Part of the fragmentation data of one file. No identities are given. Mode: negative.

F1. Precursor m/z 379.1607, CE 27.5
strong (>30%): 59.0125
weak (<5%): 101.0232 73.0281

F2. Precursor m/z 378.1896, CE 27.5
strong (>30%): 61.9870
weak (<5%): 378.1899

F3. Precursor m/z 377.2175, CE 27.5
strong (>30%): 59.0125
medium (5-30%): 335.2073 161.0445 113.0232 101.0232 85.0281 73.0281 71.0125
weak (<5%): 89.0232

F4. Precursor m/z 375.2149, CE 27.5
strong (>30%): 315.1939 293.2122 275.2012 59.0125
medium (5-30%): 375.2139 316.1974 294.2171 171.1019 121.1013 113.0962
weak (<5%): 57.0333

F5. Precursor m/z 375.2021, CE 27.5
strong (>30%): 375.2021 59.0125
medium (5-30%): 195.1384 119.0339 113.0233 101.0232 89.0231 85.0282 71.0125
weak (<5%): 269.0449 268.0371 213.1492 95.0126 83.0126 72.9918 58.0046

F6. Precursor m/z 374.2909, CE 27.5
strong (>30%): 59.0125
weak (<5%): 217.0020

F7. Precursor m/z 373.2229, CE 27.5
strong (>30%): 161.0445 113.0232 101.0232 85.0282 73.0282 71.0125 59.0125
medium (5-30%): 373.2223 341.1138 159.0289 152.0706 132.0443 99.0075 95.0126 89.0231 83.0125 57.0332 55.0176

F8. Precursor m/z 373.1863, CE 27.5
strong (>30%): 59.0125
medium (5-30%): 71.0125
weak (<5%): 101.0230 89.0233

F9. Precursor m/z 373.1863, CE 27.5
strong (>30%): 59.0125
medium (5-30%): 71.0125

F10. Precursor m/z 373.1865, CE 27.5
strong (>30%): 59.0125
weak (<5%): 71.0125

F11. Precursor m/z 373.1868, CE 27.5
strong (>30%): 59.0125
medium (5-30%): 331.1764 161.0447 113.0233 101.0232 89.0232 85.0282 73.0282 71.0125
weak (<5%): 221.0659 119.0338

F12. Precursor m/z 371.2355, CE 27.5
strong (>30%): 289.3141 250.0065 147.8970 79.0281 60.0380

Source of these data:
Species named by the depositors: Citrus trifoliata
Mass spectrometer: Q Exactive
Data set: Reference metabolome of Citrus trifoliata, several tissues, redundant spectra removed
